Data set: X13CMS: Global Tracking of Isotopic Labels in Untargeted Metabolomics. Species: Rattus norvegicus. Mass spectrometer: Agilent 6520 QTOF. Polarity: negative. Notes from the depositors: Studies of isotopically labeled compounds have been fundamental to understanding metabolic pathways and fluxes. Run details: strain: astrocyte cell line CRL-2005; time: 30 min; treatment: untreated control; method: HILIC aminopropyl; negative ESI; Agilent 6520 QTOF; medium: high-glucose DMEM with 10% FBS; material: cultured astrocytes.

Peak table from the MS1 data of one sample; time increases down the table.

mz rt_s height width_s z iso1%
884.357 1245 2.7e3 70 - -
850.429 1245 2.6e3 6 - -
965.370 1245 2.5e3 21 - -
881.382 1246 3.0e3 8 - -
74.961 1246 2.8e3 92 - -
740.454 1246 2.7e3 77 - -
592.562 1246 4.3e3 72 - -
622.540 1247 7.2e3 77 1 28
734.467 1247 5.5e3 69 - -
789.472 1247 5.2e3 78 - -
788.477 1247 2.8e3 32 - -
786.590 1247 2.6e3 23 - -
966.339 1247 2.5e3 20 - -
649.523 1248 7.0e3 71 - -
790.436 1248 7.0e3 58 - -
735.464 1248 4.6e3 27 - -
737.459 1248 4.4e3 71 - -
969.306 1248 2.8e3 44 - -
616.550 1249 5.8e3 81 - -
854.376 1249 4.2e3 73 - -
708.480 1249 3.9e3 71 - -
1028.255 1249 3.4e3 63 - -
853.382 1249 3.3e3 59 - -
648.524 1250 7.2e3 74 - -
591.563 1250 6.0e3 73 - -
706.485 1251 4.2e3 65 - -
911.344 1251 2.9e3 5 - -
735.466 1252 4.3e3 44 - -
883.358 1252 3.7e3 60 - -
767.435 1252 3.5e3 68 - -
910.354 1252 3.3e3 37 - -
732.524 1252 2.8e3 10 - -
680.499 1253 6.3e3 73 1 29
679.501 1253 4.2e3 70 - -
798.413 1254 1.1e4 83 1 13
647.528 1254 5.5e3 74 - -
765.439 1254 3.9e3 70 - -
646.529 1254 3.9e3 27 - -
705.485 1254 3.0e3 18 - -
646.599 1254 2.6e3 10 - -
763.443 1254 2.4e3 66 - -
707.483 1255 4.8e3 66 - -
970.295 1255 4.7e3 73 - -
587.570 1256 2.5e3 72 - -
104.954 1256 2.5e3 143 - -
678.502 1257 9.5e3 74 - -
912.337 1257 3.6e3 62 - -
1026.272 1257 2.5e3 8 - -
797.420 1258 3.5e3 73 - -
652.519 1258 2.4e3 69 - -
972.289 1259 3.6e3 75 - -
841.500 1259 3.1e3 70 - -
971.296 1259 2.6e3 68 - -
556.594 1260 6.1e3 85 - -
793.445 1260 5.4e3 67 - -
738.457 1260 5.4e3 76 - -
617.548 1260 4.5e3 76 - -
867.478 1260 4.1e3 62 - -
709.479 1260 3.0e3 75 - -
856.373 1260 2.7e3 71 - -
621.541 1261 5.5e3 70 - -
968.302 1261 3.7e3 50 - -
823.404 1261 3.3e3 42 - -
1026.259 1261 2.6e3 43 - -
36.967 1262 1.2e4 328 - -
676.507 1262 7.4e3 77 - -
186.037 1262 4.9e3 76 - -
588.569 1262 4.8e3 73 - -
651.520 1262 3.9e3 70 - -
646.534 1262 3.9e3 42 - -
914.333 1262 2.7e3 72 - -
785.487 1262 2.4e3 42 - -
509.742 1262 2.3e3 60 - -
714.034 1262 2.3e3 59 - -
1030.248 1263 3.4e3 68 - -
822.410 1263 3.0e3 9 - -
624.537 1263 2.8e3 85 - -
164.031 1263 2.6e3 8 - -
674.589 1263 2.5e3 7 - -
624.099 1263 2.5e3 56 - -
795.428 1264 5.9e3 74 - -
393.826 1264 3.1e3 64 - -
589.567 1265 6.4e3 68 - -
590.565 1266 6.9e3 72 - -
852.382 1266 4.3e3 53 - -
825.399 1266 3.3e3 70 1 83
451.784 1266 2.9e3 64 - -
593.560 1266 2.6e3 73 - -
219.951 1267 6.4e3 62 - -
800.410 1267 5.8e3 83 - -
277.910 1267 4.8e3 58 - -
859.489 1267 4.1e3 59 - -
712.036 1267 3.0e3 58 - -
335.868 1267 2.6e3 63 - -
865.481 1268 6.4e3 59 - -
513.737 1268 4.8e3 59 - -
687.611 1268 4.3e3 60 - -
689.608 1268 3.9e3 58 - -
683.057 1268 2.4e3 55 - -
163.991 1269 8.2e3 69 - -
